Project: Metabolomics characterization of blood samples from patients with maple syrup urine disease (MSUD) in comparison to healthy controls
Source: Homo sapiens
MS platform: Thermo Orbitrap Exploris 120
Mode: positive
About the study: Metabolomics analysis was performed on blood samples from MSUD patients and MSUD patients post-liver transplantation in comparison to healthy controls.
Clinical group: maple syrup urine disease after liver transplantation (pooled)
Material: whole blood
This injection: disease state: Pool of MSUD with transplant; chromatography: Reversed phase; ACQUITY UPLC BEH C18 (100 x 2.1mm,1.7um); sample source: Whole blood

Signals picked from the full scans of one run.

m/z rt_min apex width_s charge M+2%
84.0439 1.06 3.3e5 4 - -
323.0800 1.06 2.7e5 4 - -
243.0431 1.06 2.5e5 2 - -
172.9773 1.06 2.5e5 39 - -
91.0276 1.06 2.4e5 11 - -
177.0870 1.06 2.3e5 6 - -
486.1126 1.06 2.1e5 2 - -
298.0781 1.06 2.0e5 2 - -
309.5802 1.06 2.0e5 3 - -
102.0341 1.06 1.7e5 16 - -
87.0042 1.06 1.4e5 2 - -
167.0128 1.06 1.4e5 13 - -
102.0551 1.06 1.3e5 2 - -
76.7712 1.07 1.3e6 4 - -
334.0430 1.07 7.2e5 6 2 -
919.2355 1.07 6.4e5 2 2 -
587.0371 1.07 4.7e5 5 - -
333.5390 1.07 4.5e5 6 - -
364.1172 1.07 4.5e5 8 - -
339.0560 1.07 4.2e5 4 - -
76.8963 1.07 3.2e5 4 - -
327.0544 1.07 3.2e5 3 - -
98.0138 1.07 2.5e5 2 - -
151.0353 1.07 2.3e5 20 - -
667.0778 1.07 2.2e5 4 - -
304.0665 1.07 1.7e5 4 - -
131.9039 1.07 1.5e5 15 - -
177.0332 1.07 1.4e5 2 - -
625.1387 1.07 1.3e5 3 2 -
154.9669 1.07 1.2e5 3 - -
84.0451 1.07 1.2e5 2 - -
306.0768 1.07 1.2e5 5 - -
639.6151 1.07 4.9e5 3 1 -
249.0540 1.07 4.5e5 3 - -
352.0807 1.07 2.7e5 5 - -
355.0741 1.07 2.6e5 4 - -
294.0956 1.07 2.6e5 8 - -
711.1269 1.07 2.4e5 6 - -
958.1620 1.07 2.1e5 5 1 -
879.1194 1.07 2.1e5 5 1 -
538.1275 1.07 2.0e5 5 - -
100.0141 1.07 2.0e5 2 - -
77.0207 1.07 1.6e5 2 - -
381.0897 1.07 1.5e5 4 - -
479.5843 1.07 1.0e6 5 1 -
309.0786 1.07 5.1e5 5 - -
466.5188 1.07 4.7e5 3 - -
448.2905 1.07 2.9e5 16 - -
485.1200 1.07 2.8e5 5 - -
76.7704 1.07 2.6e5 4 - -
669.0793 1.07 2.6e5 4 - -
201.0328 1.07 2.1e5 4 - -
68.3509 1.07 1.9e5 4 - -
440.0629 1.07 1.8e5 5 - -
245.0591 1.07 1.5e5 5 - -
126.9721 1.07 1.4e5 4 - -
332.0422 1.07 1.3e5 4 - -
235.0208 1.07 1.1e5 1 - -
322.0770 1.08 1.6e6 4 - -
331.0538 1.08 1.1e6 11 - -
635.1421 1.08 4.8e5 8 - -
336.0405 1.08 3.5e5 5 - -
171.9928 1.08 2.3e5 1 - -
101.5089 1.08 1.6e5 5 - -
73.2748 1.08 1.2e5 2 - -
103.0391 1.08 1.1e5 2 - -
335.0431 1.08 7.9e5 7 - -
319.0621 1.08 4.0e5 5 - -
640.1169 1.08 3.8e5 2 2 -
921.2369 1.08 1.4e5 4 - -
199.9881 1.08 1.3e5 25 - -
256.2635 1.08 1.2e5 6 - -
318.0676 1.09 3.7e5 7 - -
492.9743 1.09 1.7e5 4 - -
671.0757 1.09 1.4e5 2 - -
311.5436 1.09 5.2e5 6 - -
181.0260 1.09 4.6e5 4 - -
587.5386 1.09 2.0e5 5 - -
88.0758 1.09 1.5e5 8 - -
110.0089 1.09 1.2e5 4 - -
77.0207 1.09 1.1e5 2 - -
131.1180 1.09 1.0e5 9 - -
248.1493 1.10 1.0e6 3 1 -
362.0999 1.10 3.2e5 2 - -
226.0839 1.10 2.8e5 4 - -
276.5650 1.10 1.6e5 4 - -
83.0376 1.10 1.6e5 9 - -
500.0800 1.10 1.4e5 3 - -
168.0656 1.10 1.1e5 6 - -
182.0863 1.10 2.3e5 3 - -
293.1088 1.10 2.2e5 4 - -
318.5686 1.10 1.9e5 5 - -
338.0654 1.10 1.3e5 3 - -
110.5417 1.10 1.1e5 3 - -
316.0832 1.11 1.5e6 22 1 -
182.0835 1.11 5.1e5 1 - -
498.5577 1.11 1.4e5 4 - -
73.5318 1.11 1.1e5 4 - -
81.5206 1.11 5.1e5 12 - -
221.0921 1.11 2.9e5 3 - -
307.0549 1.11 2.0e5 2 - -
108.5177 1.11 1.9e5 14 - -
182.0866 1.11 1.7e5 3 - -
150.0142 1.11 1.2e5 25 - -
109.5155 1.11 1.1e5 7 - -
478.5866 1.11 1.0e5 5 - -
98.5122 1.12 7.4e5 6 - -
347.0122 1.12 2.0e5 5 - -
198.0525 1.12 1.3e5 5 - -
87.0041 1.12 1.0e5 4 - -
182.9851 1.12 3.9e5 39 - -
232.1292 1.12 2.9e5 3 - -
247.1288 1.12 2.4e5 3 - -
269.1609 1.13 3.6e5 5 - -
260.1605 1.13 1.4e5 4 - -
235.9325 1.13 1.3e5 4 - -
84.0809 1.13 9.2e5 24 - -
148.9771 1.13 2.7e5 14 - -
169.0971 1.13 1.8e5 4 - -
73.0647 1.13 1.4e5 1 - -
132.1020 1.14 1.0e6 1 - -
83.0856 1.14 1.1e5 5 - -
185.9833 1.15 3.7e5 35 - -
175.0313 1.15 3.1e5 8 - -
189.1233 1.15 1.7e5 3 - -
315.0698 1.15 1.3e5 4 - -
233.1132 1.15 1.7e5 3 - -
359.1068 1.16 5.5e5 5 2 -
179.4932 1.16 1.1e5 6 - -
312.1208 1.17 1.4e5 4 - -
307.0580 1.17 1.2e5 2 - -
276.0687 1.17 1.1e5 2 - -
233.1496 1.17 1.1e5 4 - -
246.1448 1.18 1.4e5 3 - -
344.1469 1.18 1.2e5 3 - -
236.9302 1.18 8.2e5 39 - -
186.9562 1.18 8.2e5 19 - -
88.0232 1.18 6.4e5 28 - -
380.1124 1.18 1.7e5 5 - -
117.0548 1.19 1.1e5 3 - -
262.1285 1.19 1.1e5 2 - -
474.3063 1.19 1.1e5 6 - -
90.0551 1.20 1.8e5 4 - -
221.0591 1.20 3.3e5 4 - -
114.0551 1.20 1.0e5 2 - -
171.1128 1.20 2.6e5 4 - -
155.0815 1.20 2.2e5 3 - -
314.1000 1.20 1.6e5 12 - -
293.1089 1.20 1.6e5 13 - -
535.3309 1.20 1.2e5 6 - -
204.0890 1.20 1.1e5 9 - -
133.0992 1.21 6.9e5 1 - -
398.0612 1.21 2.9e5 4 - -
182.9618 1.21 1.2e5 2 - -
477.1042 1.22 3.1e5 4 1 -
480.1491 1.22 2.5e5 4 - -
237.4315 1.22 1.2e5 3 - -
133.0990 1.22 5.7e5 4 - -
69.0698 1.22 5.0e5 5 - -
148.9770 1.22 2.4e5 3 - -
293.0887 1.23 1.4e5 2 - -
84.0445 1.23 1.1e5 3 - -
134.1062 1.23 6.8e5 5 - -
534.3275 1.23 4.2e5 10 - -
472.0979 1.23 2.0e5 4 - -
70.0125 1.24 5.5e5 3 - -
134.1085 1.24 3.5e5 4 - -
204.1231 1.24 1.6e5 4 - -
154.0839 1.24 1.3e5 5 - -
184.9855 1.25 1.0e6 21 - -
99.5313 1.27 6.1e5 11 - -
174.0761 1.27 1.2e5 4 - -
161.9696 1.28 3.8e5 18 - -
130.9666 1.28 1.7e5 11 - -
175.1077 1.28 1.7e5 3 - -
219.1339 1.28 2.7e5 4 - -
307.0723 1.28 2.6e5 6 - -
322.1067 1.29 2.9e5 4 - -
344.1016 1.29 1.5e5 5 - -
159.1492 1.29 1.1e5 3 - -
184.9855 1.30 1.1e6 3 - -
307.0739 1.30 2.2e5 4 - -
186.9562 1.30 7.7e5 2 - -
148.9771 1.30 2.6e5 18 - -
81.5206 1.30 4.4e5 9 - -
70.0125 1.31 6.2e5 11 - -
223.9884 1.31 3.3e5 41 - -
247.1289 1.31 2.6e5 4 - -
293.0892 1.31 1.4e5 5 - -
367.9913 1.31 1.1e5 20 - -
202.1074 1.32 1.4e5 4 - -
128.0195 1.33 2.8e5 18 - -
184.9855 1.33 1.1e6 7 - -
141.9586 1.34 8.6e5 36 - -
159.9692 1.34 5.0e5 36 - -
284.0893 1.35 1.3e5 5 - -
176.0376 1.36 1.1e6 5 1 -
478.1075 1.36 1.1e5 4 - -
133.0990 1.36 7.8e5 5 - -
398.0612 1.36 4.3e5 5 1 -
480.1491 1.36 3.0e5 4 - -
608.1992 1.36 1.2e5 4 1 -
154.0838 1.37 2.9e5 4 - -
234.0649 1.37 1.4e5 2 - -
249.0294 1.37 1.3e5 4 - -
91.0276 1.37 1.1e5 9 - -
288.9486 1.37 1.6e5 22 - -
362.9853 1.37 1.2e5 16 - -
263.1966 1.37 1.1e5 3 - -
472.0981 1.38 3.4e5 4 - -
477.1041 1.38 4.9e5 6 - -
234.0271 1.38 1.2e5 6 - -
277.0243 1.38 1.1e5 7 - -
282.2791 1.39 1.3e5 8 - -
204.0889 1.39 1.0e5 8 - -
311.1237 1.39 1.3e5 5 - -
202.0714 1.39 1.2e5 4 - -
236.9384 1.39 1.1e5 11 - -
128.0195 1.40 2.7e5 11 - -
389.1072 1.40 1.1e5 5 - -
143.9590 1.40 2.8e5 32 - -
364.0654 1.40 1.0e5 4 - -
293.0871 1.41 1.0e5 1 - -
204.1230 1.42 1.3e5 6 - -
118.9427 1.42 1.3e5 11 - -
515.1115 1.42 1.1e5 5 - -
388.1096 1.42 1.3e6 7 2 -
454.8162 1.43 2.4e5 9 - -
163.9650 1.43 2.0e5 25 - -
145.9545 1.43 1.4e5 21 - -
477.8322 1.43 1.3e5 23 - -
186.9810 1.44 4.7e5 29 - -
186.9562 1.44 9.9e5 9 1 -
176.9719 1.44 6.4e5 23 - -
130.9666 1.44 2.2e5 8 - -
140.9958 1.44 2.0e5 31 - -
184.9858 1.45 1.0e6 1 - -
70.0125 1.45 4.7e5 1 - -
101.0963 1.46 3.3e5 13 1 -
144.9569 1.47 3.2e5 29 - -
379.1042 1.47 1.3e5 2 2 -
132.1053 1.48 5.6e5 2 - -
133.0991 1.48 2.5e5 2 - -
425.2147 1.48 1.4e5 10 - -
70.0125 1.48 4.9e5 6 - -
184.9855 1.50 1.2e6 5 - -
99.5124 1.50 8.0e5 1 - -
349.0176 1.50 1.8e5 7 - -
232.9802 1.51 2.2e5 4 - -
118.0864 1.51 8.4e5 19 - -
127.0392 1.51 1.5e5 11 - -
337.8886 1.52 1.3e5 22 - -
202.0777 1.52 1.5e6 3 - -
293.1088 1.52 2.1e5 8 - -
268.1041 1.52 3.5e5 4 1 -
293.0869 1.52 2.1e5 5 - -
344.0140 1.53 1.1e5 9 - -
428.0367 1.54 1.2e6 3 1 3
84.0809 1.54 7.1e5 7 - -
560.0792 1.54 2.3e5 3 1 -
294.0957 1.54 2.2e5 4 - -
161.9696 1.54 4.4e5 14 - -
293.0884 1.54 2.2e5 5 - -
526.9539 1.54 1.6e5 3 1 -
578.9254 1.54 1.2e5 7 - -
118.0864 1.55 8.8e5 3 - -
123.0555 1.55 5.5e5 18 - -
135.9454 1.55 4.6e5 14 - -
365.8834 1.55 4.5e5 19 - -
163.9403 1.55 4.5e5 5 - -
80.0495 1.55 1.2e5 2 - -
184.9855 1.55 1.1e6 1 - -
606.9204 1.55 7.9e5 3 - -
176.9719 1.55 7.3e5 5 - -
154.0499 1.55 5.7e5 3 1 -
482.8111 1.55 4.3e5 5 - -
448.2906 1.55 2.9e5 9 - -
181.9508 1.55 2.2e5 5 - -
372.5448 1.56 9.9e5 1 - -
388.1096 1.57 1.6e6 1 2 -
240.0939 1.57 1.3e6 1 - -
216.6263 1.57 1.3e6 1 - -
334.0884 1.57 1.2e6 1 - -
363.1767 1.57 1.1e6 1 - -
371.6430 1.57 8.4e5 1 - -
438.5853 1.57 8.0e5 1 3 -
392.1302 1.57 7.8e5 1 - -
411.6176 1.57 5.3e5 1 - -
245.1369 1.57 5.1e5 2 - -
231.6315 1.57 4.5e5 1 - -
641.8364 1.57 4.3e5 1 - -
377.0999 1.57 3.9e5 1 - -
390.6123 1.57 3.1e5 1 - -
379.1047 1.57 2.0e5 1 - -
99.5125 1.57 1.5e6 4 - -
654.1865 1.57 1.2e6 1 - -
262.1649 1.57 1.2e6 1 - -
184.0605 1.57 1.1e6 1 - -
378.1329 1.57 7.3e5 2 - -
294.1549 1.57 6.1e5 1 - -
612.1281 1.57 6.1e5 1 - -
472.7560 1.57 5.5e5 1 2 -
301.6790 1.57 4.8e5 1 - -
480.1648 1.57 4.8e5 1 - -
249.0540 1.57 4.6e5 1 - -
364.1172 1.57 4.2e5 2 - -
426.2491 1.57 4.1e5 1 - -
352.1165 1.57 3.5e5 1 - -
223.5229 1.57 3.5e5 1 - -
406.1278 1.57 2.5e5 1 - -
384.1328 1.57 2.4e5 2 - -
447.9714 1.57 2.1e5 1 - -
221.0920 1.57 1.3e6 2 - -
404.1486 1.57 1.3e6 1 - -
122.0966 1.57 1.2e6 2 - -
308.0910 1.57 1.1e6 4 - -
340.6842 1.57 9.9e5 2 - -
159.1129 1.57 9.8e5 1 - -
472.2403 1.57 9.4e5 1 - -
414.1620 1.57 8.6e5 1 - -
450.1541 1.57 8.4e5 2 - -
461.2490 1.57 8.3e5 1 3 -
522.2903 1.57 8.0e5 1 - -
310.1760 1.57 8.0e5 1 - -
334.1067 1.57 7.6e5 1 - -
478.1495 1.57 7.0e5 1 - -
215.1390 1.57 6.9e5 1 - -
367.1498 1.57 6.7e5 2 - -
203.1390 1.57 6.6e5 2 - -
217.1547 1.57 6.5e5 1 - -
281.1132 1.57 5.7e5 2 - -
194.1175 1.57 5.4e5 2 - -
273.6554 1.57 4.8e5 1 - -
78.8662 1.57 4.6e5 1 - -
475.1495 1.57 4.4e5 2 - -
279.1339 1.57 4.3e5 1 - -
210.1125 1.57 4.2e5 2 - -
425.9979 1.57 4.0e5 2 - -
191.0815 1.57 3.9e5 1 - -
676.3357 1.57 3.8e5 1 - -
223.1077 1.57 3.6e5 2 - -
467.2614 1.57 3.3e5 1 - -
235.6705 1.57 3.3e5 1 - -
244.6450 1.57 3.2e5 1 - -
391.1225 1.57 3.2e5 2 - -
168.0654 1.57 2.2e5 2 - -
621.0684 1.58 1.6e6 1 - -
202.0777 1.58 1.4e6 3 - -
192.0655 1.58 1.4e6 1 - -
217.1046 1.58 1.2e6 1 - -
830.7554 1.58 9.7e5 1 - -
621.8202 1.58 9.5e5 2 - -
216.1231 1.58 9.5e5 1 - -
360.2015 1.58 7.0e5 1 - -
478.1855 1.58 7.0e5 3 - -
309.1738 1.58 6.6e5 1 2 -
78.8980 1.58 6.4e5 1 - -
283.6684 1.58 6.0e5 1 - -
732.9421 1.58 6.0e5 1 - -
78.8821 1.58 5.5e5 1 - -
258.6097 1.58 5.0e5 1 - -
572.2997 1.58 4.8e5 1 - -
92.0105 1.58 4.6e5 1 - -
623.1924 1.58 4.3e5 1 - -
358.1261 1.58 4.1e5 1 - -
169.0608 1.58 4.0e5 1 - -
436.1384 1.58 4.0e5 2 - -
92.0291 1.58 3.9e5 1 - -
192.1382 1.58 3.7e5 1 - -
240.1806 1.58 3.3e5 1 - -
107.0494 1.58 3.2e5 1 - -
733.0849 1.58 3.2e5 1 - -
676.0853 1.58 2.8e5 2 2 -
243.1704 1.58 2.7e5 1 - -
196.0968 1.58 2.7e5 1 - -
492.1649 1.58 2.4e5 2 - -
832.0890 1.58 2.1e5 1 - -
385.1966 1.58 1.9e5 1 - -
403.2326 1.58 1.5e6 2 - -
674.2993 1.58 1.4e6 1 2 -
394.1642 1.58 1.3e6 1 - -
315.0799 1.58 1.2e6 2 - -
342.1312 1.58 1.2e6 2 - -
830.5887 1.58 1.1e6 2 2 -
538.7811 1.58 1.1e6 1 - -
712.2196 1.58 1.1e6 1 - -
712.5066 1.58 1.0e6 1 - -
384.1782 1.58 9.8e5 2 - -
189.1233 1.58 9.5e5 2 - -
461.0124 1.58 9.5e5 1 2 -
298.0968 1.58 8.7e5 1 - -
246.1449 1.58 8.7e5 1 - -
219.1339 1.58 8.2e5 1 - -
630.7834 1.58 8.0e5 1 2 -
251.6654 1.58 7.8e5 1 - -
242.0998 1.58 7.2e5 1 - -
712.0766 1.58 6.8e5 1 - -
539.0320 1.58 6.8e5 1 - -
830.9226 1.58 6.4e5 2 2 -
103.0545 1.58 6.2e5 1 - -
